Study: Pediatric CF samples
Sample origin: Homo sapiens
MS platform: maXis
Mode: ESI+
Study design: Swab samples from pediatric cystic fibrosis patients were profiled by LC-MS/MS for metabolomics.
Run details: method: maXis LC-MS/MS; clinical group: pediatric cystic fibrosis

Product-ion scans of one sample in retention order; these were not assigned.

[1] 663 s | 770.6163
184.108:6 216.931:6 260.233:5 283.259:13 284.263:22 415.311:5 439.361:6 485.275:6 511.278:6 643.411:5 737.491:6 766.566:8 766.623:6 767.464:8 767.536:12 767.598:66 768.604:53 770.616:100

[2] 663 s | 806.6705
175.134:11 177.111:15 183.215:11 209.120:9 221.163:10 283.261:39 307.262:100 308.263:33 309.277:10 311.288:15 323.255:50 325.202:10 432.775:10 439.353:9 466.384:12 802.609:29 803.601:19 804.699:13

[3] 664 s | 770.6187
97.104:5 147.118:4 207.178:6 227.128:5 268.209:5 283.260:8 284.260:6 287.272:5 319.189:6 337.102:9 487.310:7 489.289:5 588.526:8 766.580:6 767.595:66 768.600:37 768.673:6 770.619:100

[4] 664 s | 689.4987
149.072:11 155.104:15 191.104:11 195.124:10 229.139:11 283.256:13 309.274:26 310.281:11 311.289:14 323.257:19 361.236:10 403.235:12 405.229:15 405.259:29 406.274:12 686.537:11 687.521:23 689.498:100

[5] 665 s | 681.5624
99.043:1 243.133:1 251.165:1 283.258:4 284.266:5 285.272:2 337.103:31 338.105:5 339.108:2 365.136:53 365.202:1 366.139:15 367.140:4 403.247:1 545.410:1 678.535:2 679.546:23 681.564:100

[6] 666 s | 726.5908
107.095:3 109.099:3 125.099:3 215.146:3 262.252:25 263.251:4 283.264:4 284.265:5 285.266:3 312.188:3 351.227:5 467.315:4 496.821:3 554.372:4 657.498:4 723.573:42 724.576:41 726.591:100

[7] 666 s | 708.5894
124.120:3 133.085:4 165.084:3 167.109:4 223.127:3 227.200:85 228.205:7 267.229:4 271.224:6 365.136:100 366.136:27 367.145:3 505.350:4 563.370:5 564.542:4 679.456:3 705.537:4 706.517:3

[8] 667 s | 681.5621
151.107:1 205.160:1 243.106:1 283.262:7 284.267:5 285.266:1 337.104:34 338.103:6 365.134:64 366.139:15 367.144:2 399.205:2 527.399:2 617.461:1 678.539:2 678.611:1 679.548:29 681.561:100

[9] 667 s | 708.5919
105.072:4 133.084:4 223.148:4 227.200:100 228.150:3 228.201:13 229.201:5 255.236:5 283.174:4 309.294:3 365.135:97 366.136:39 422.234:3 574.481:5 645.464:4 705.536:4 706.490:4 708.581:47

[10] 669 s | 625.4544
99.079:11 117.091:18 117.107:10 186.125:19 211.095:20 313.193:14 389.246:22 395.367:11 437.284:14 438.283:11 445.289:19 447.296:14 448.293:11 505.327:13 563.376:20 619.396:15 622.517:14 623.470:100

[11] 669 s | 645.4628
135.119:10 154.056:6 157.119:11 173.119:7 193.110:9 199.092:6 233.082:12 333.165:26 337.101:6 345.201:13 371.241:6 387.188:6 388.246:8 389.225:17 507.397:8 642.420:6 643.483:17 645.465:100

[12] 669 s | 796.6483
117.090:1 127.150:3 133.087:3 175.088:1 177.110:4 183.208:2 226.948:2 227.200:100 228.202:20 271.228:1 283.264:6 295.266:1 359.281:3 413.263:2 493.395:2 597.423:1 793.553:4 796.646:16

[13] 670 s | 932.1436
117.088:19 157.123:24 175.131:44 186.122:17 233.173:32 244.162:27 273.187:23 291.216:23 302.205:18 447.297:20 505.341:18 621.415:18 737.495:28 795.545:21 929.166:70 929.666:91 930.160:64 932.145:100

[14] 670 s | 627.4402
117.092:45 157.122:35 175.134:100 233.174:31 307.266:45 325.196:38 331.211:45 343.191:33 389.244:53 390.255:45 445.274:41 447.293:66 503.322:63 505.332:77 563.377:72 564.372:37 624.460:51 625.478:44

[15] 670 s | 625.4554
115.077:35 117.090:56 157.119:32 175.133:74 211.092:36 233.175:72 273.182:25 313.195:33 331.212:23 387.230:33 389.247:42 447.292:74 467.313:23 505.332:27 563.375:77 621.414:42 623.465:100 623.516:83

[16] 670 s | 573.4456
113.061:6 227.200:6 233.026:5 249.118:5 261.107:7 261.146:100 262.151:9 263.126:5 267.229:6 289.175:19 303.192:7 325.202:6 336.202:6 337.101:15 338.108:6 411.360:26 412.366:18 573.451:28

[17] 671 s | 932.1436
117.091:26 157.121:30 175.133:30 186.123:17 215.142:26 233.173:19 244.166:17 273.185:23 302.205:22 389.253:21 505.338:20 561.354:16 679.466:20 928.652:24 929.163:67 929.662:82 930.164:47 932.142:100

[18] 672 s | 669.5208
152.163:5 227.198:6 309.274:7 323.256:15 325.200:14 327.214:5 365.132:15 383.209:6 384.222:5 385.223:12 387.217:6 387.249:9 389.232:7 411.249:4 533.416:13 534.416:5 667.541:21 669.523:100

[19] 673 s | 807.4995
283.262:6 284.259:1 307.263:2 309.273:2 337.102:32 338.106:5 339.111:2 381.262:4 493.384:100 494.387:29 495.392:5 805.582:1

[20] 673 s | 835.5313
117.089:2 226.950:2 227.204:2 309.276:5 365.134:76 365.222:2 366.137:18 367.136:3 381.262:3 493.384:100 494.384:25 495.390:3 550.430:2 831.625:2 831.668:2 832.589:2 832.636:2 833.693:4

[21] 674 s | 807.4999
283.261:9 284.264:2 307.261:2 337.103:32 338.109:7 381.257:6 493.290:1 493.384:100 494.336:1 494.386:28 495.390:4 748.562:1 803.604:1 804.581:1

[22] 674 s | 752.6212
113.126:1 117.091:2 127.145:1 133.084:1 134.089:2 183.207:2 227.199:100 227.272:1 228.201:15 271.257:2 283.264:3 309.184:1 310.276:2 359.275:1 748.565:2 749.567:6 750.576:3 752.615:18

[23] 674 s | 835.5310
211.092:2 217.192:2 226.948:2 261.218:2 309.277:7 365.135:67 366.136:15 381.263:2 493.383:100 494.385:30 495.380:2 496.394:2 550.433:2 765.563:2 831.626:3 832.558:2 832.608:4 833.692:2

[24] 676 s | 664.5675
133.098:3 153.091:3 227.199:100 227.249:4 228.202:30 229.205:5 249.108:4 263.127:3 311.289:3 319.216:4 365.137:4 383.220:4 438.283:4 621.404:4 661.453:4 661.494:4 662.502:4 662.546:5

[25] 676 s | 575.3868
179.139:8 257.208:7 261.108:10 261.147:100 262.151:9 269.244:8 275.160:17 283.254:8 284.265:9 317.219:10 318.201:10 325.210:7 337.107:16 338.102:7 365.129:10 507.399:87 508.402:25 573.448:51

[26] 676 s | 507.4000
109.099:13 178.135:15 199.166:72 236.238:10 239.151:10 252.268:13 257.201:24 264.266:51 285.238:19 286.237:12 287.239:10 365.045:10 365.134:10 381.805:12 449.280:10 504.376:13 505.331:17 507.398:100

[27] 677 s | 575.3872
227.199:12 256.235:6 257.213:15 258.222:6 261.113:14 261.144:52 262.149:19 269.248:9 275.162:14 276.160:9 289.185:8 317.210:7 337.098:13 338.105:6 365.132:9 507.400:100 508.405:49 573.449:28

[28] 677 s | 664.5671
117.087:2 137.094:2 183.104:1 221.152:2 227.199:100 228.204:12 233.154:3 283.263:2 310.276:2 365.134:3 377.264:2 383.222:3 421.344:1 507.401:2 661.459:3 661.526:2 662.466:2 662.506:2

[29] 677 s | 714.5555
228.202:5 233.078:8 293.208:9 304.213:5 307.269:9 310.288:5 323.257:15 403.242:7 427.207:5 427.243:6 429.259:7 429.293:6 430.262:8 431.236:6 679.556:5 711.507:5 712.520:6 714.555:100

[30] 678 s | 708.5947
85.103:1 133.084:2 227.200:100 228.203:14 229.204:1 271.222:1 283.264:1 359.277:1 365.134:21 366.137:4 706.518:2 708.588:14

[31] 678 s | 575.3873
227.198:30 257.215:8 261.146:46 262.152:15 263.152:10 269.247:11 275.155:12 283.267:7 289.176:8 311.193:8 318.214:14 337.106:11 365.132:18 507.399:100 508.402:41 509.413:18 573.395:8 573.449:27

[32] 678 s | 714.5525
125.060:2 158.962:3 161.132:4 227.198:4 228.206:8 230.207:3 233.084:3 264.270:3 307.262:14 323.254:14 324.258:3 403.242:3 430.257:3 508.400:3 645.509:3 711.478:4 711.528:4 714.553:100

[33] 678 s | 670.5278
97.101:3 245.227:5 307.259:11 319.182:4 323.252:8 324.257:4 325.199:3 365.138:8 383.208:3 385.231:5 387.249:11 533.418:7 534.423:4 667.437:4 667.476:4 667.552:5 668.488:4 670.527:100

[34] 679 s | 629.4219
117.092:12 175.132:9 233.174:8 283.262:100 307.262:17 323.260:7 389.247:18 409.265:6 447.291:12 448.294:7 505.332:19 506.338:7 563.370:15 621.416:17 626.499:22 627.462:9 627.504:12 629.425:29

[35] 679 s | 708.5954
133.085:2 183.210:2 227.200:100 228.202:14 271.226:1 365.134:20 366.134:3 708.587:15

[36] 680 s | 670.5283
283.263:4 307.263:8 323.256:13 324.259:4 325.192:4 365.130:4 383.220:7 387.208:3 387.248:12 388.258:3 401.232:3 415.273:4 533.416:11 667.485:4 667.554:4 668.496:5 668.544:3 670.529:100

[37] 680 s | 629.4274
157.122:8 175.135:7 233.175:10 283.261:100 284.267:11 307.264:17 313.203:10 380.247:8 389.246:14 438.290:13 447.291:28 467.308:9 505.332:22 563.372:8 621.417:13 626.502:23 627.501:13 629.425:37

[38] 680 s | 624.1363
117.091:66 157.124:19 175.133:63 227.199:87 228.203:39 233.172:59 291.215:19 371.241:22 389.250:54 409.268:26 438.285:21 447.291:100 448.291:24 467.306:22 503.322:26 505.333:81 563.377:48 621.420:53

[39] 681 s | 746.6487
157.129:7 175.130:8 184.073:9 309.277:100 310.282:22 380.248:7 390.247:9 410.259:7 467.306:7 496.329:9 526.361:11 603.401:7 621.422:10 679.457:12 743.564:19 744.496:9 744.553:7 744.832:27

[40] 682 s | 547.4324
100.122:5 145.098:5 151.113:7 193.082:7 217.120:6 235.130:100 236.132:18 261.140:8 325.190:5 329.243:7 337.102:16 338.110:5 376.230:6 381.361:6 531.063:5 544.431:10 545.418:21 547.435:44

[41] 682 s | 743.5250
115.076:35 117.090:53 157.121:23 175.133:48 186.122:23 233.176:24 235.161:20 244.164:42 309.279:100 331.216:25 389.254:26 407.300:22 505.334:26 554.371:20 564.377:24 621.414:32 737.512:30 741.530:61

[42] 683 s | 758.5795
89.060:8 133.085:14 147.118:8 155.179:9 176.141:8 183.100:8 228.207:16 309.278:15 389.174:8 411.359:14 445.250:15 446.250:11 474.279:8 687.531:8 755.590:17 756.549:10 756.609:11 758.583:100

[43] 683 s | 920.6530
117.091:57 157.124:51 175.131:100 186.122:41 215.159:56 233.173:37 309.227:29 349.256:32 389.262:38 407.295:36 425.316:30 426.308:43 523.388:31 621.419:36 737.510:30 790.582:31 916.587:32 916.675:29

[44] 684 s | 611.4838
109.065:3 133.100:4 145.104:3 149.092:3 183.101:3 233.176:3 239.143:4 249.145:3 267.154:5 279.196:3 298.145:4 309.282:5 310.280:5 317.154:3 327.194:12 329.209:19 609.510:9 611.485:100

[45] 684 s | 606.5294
133.101:4 157.106:3 164.066:4 199.170:6 200.166:4 227.163:3 227.199:100 228.202:11 269.136:4 283.275:5 319.187:23 320.187:13 337.103:4 345.218:4 365.135:4 603.468:6 604.463:8 604.590:4

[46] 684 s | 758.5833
151.128:11 209.100:10 219.172:10 228.203:10 283.269:11 305.136:11 305.245:11 337.106:16 351.206:9 419.314:10 445.238:16 473.329:13 709.759:11 755.545:19 755.623:11 756.569:12 756.606:15 758.585:100

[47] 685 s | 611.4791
87.043:10 99.043:6 111.082:5 175.106:6 197.129:5 213.161:8 259.168:5 309.281:15 327.190:17 329.206:10 337.111:5 337.147:5 363.750:5 457.365:7 458.315:5 609.446:7 609.530:9 611.483:100

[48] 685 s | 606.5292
135.039:7 137.098:6 147.115:10 151.117:6 161.099:6 169.085:7 185.130:6 199.170:30 226.175:6 227.200:100 228.202:22 319.184:63 320.187:13 347.218:9 603.390:6 603.447:19 604.455:11 604.495:9

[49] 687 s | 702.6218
119.088:3 163.075:4 177.118:3 227.199:4 291.149:3 309.277:100 310.280:19 337.103:3 365.130:16 372.276:4 387.215:3 417.222:5 443.274:3 497.354:3 523.433:2 633.512:4 699.536:6 700.519:7

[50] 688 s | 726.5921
115.075:6 137.105:5 138.099:5 151.143:6 227.198:7 231.135:5 243.213:5 262.251:20 283.265:6 337.101:8 401.228:5 403.287:5 417.225:11 655.530:5 661.526:6 723.572:23 724.578:12 726.599:100

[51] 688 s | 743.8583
117.090:44 175.133:69 186.122:30 215.141:28 233.173:29 234.179:27 309.278:100 409.266:23 438.290:31 447.294:23 448.302:23 467.309:23 563.375:30 621.435:25 679.454:22 737.511:35 741.537:42 741.567:34

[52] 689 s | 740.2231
115.077:22 117.094:57 157.124:41 175.133:59 233.175:100 244.171:35 291.217:28 360.243:21 409.263:28 438.286:25 447.292:26 496.337:20 505.338:44 563.373:35 621.413:24 679.459:34 680.455:23 737.503:50

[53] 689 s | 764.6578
125.089:9 141.092:8 165.105:8 226.952:15 243.179:9 267.162:9 283.262:100 284.265:27 285.272:7 309.274:19 325.270:20 368.216:8 389.268:8 405.345:8 761.585:19 762.629:11 762.668:15 764.658:23

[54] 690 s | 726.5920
85.101:9 175.150:11 191.105:14 195.141:8 207.134:12 227.198:9 249.084:9 283.262:8 309.274:9 398.392:9 415.196:8 417.225:16 443.349:9 585.455:10 723.518:9 723.569:20 724.534:9 726.587:100

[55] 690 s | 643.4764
115.074:21 159.137:14 233.073:30 233.178:13 251.190:14 283.265:29 327.249:10 337.101:12 339.323:15 365.125:12 447.297:12 505.339:21 525.346:18 621.415:12 640.548:29 641.469:53 641.533:13 643.477:100

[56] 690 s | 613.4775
111.080:9 233.229:8 303.159:8 309.279:100 311.282:9 316.151:9 319.187:19 327.187:17 329.173:8 329.206:34 330.211:13 331.220:8 343.224:13 365.135:10 401.280:9 471.403:9 610.962:8 611.471:34

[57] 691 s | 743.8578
117.089:29 157.123:52 175.135:70 186.123:28 233.175:59 273.186:30 309.279:100 310.277:23 389.244:38 409.768:24 447.294:38 496.322:45 505.335:47 563.379:37 621.409:29 676.580:23 737.496:74 741.558:38

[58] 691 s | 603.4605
90.978:5 95.084:5 157.098:7 227.194:5 262.115:5 278.144:6 283.259:8 289.168:5 318.175:6 319.186:100 319.225:22 320.192:16 321.236:5 335.221:7 347.220:8 365.135:15 601.423:7 601.479:39

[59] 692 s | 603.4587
109.100:4 162.098:5 165.089:5 227.202:7 261.105:5 291.154:6 315.089:4 317.170:10 319.186:100 320.194:21 321.201:9 325.205:4 337.868:5 348.226:5 365.136:14 366.133:6 601.461:19 603.458:30

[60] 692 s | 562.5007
95.067:4 120.080:6 155.135:5 177.124:6 199.168:18 223.129:10 227.198:100 228.202:19 236.134:6 255.270:4 275.190:4 310.310:9 325.194:7 340.119:5 349.232:4 559.375:6 560.419:5 560.451:4
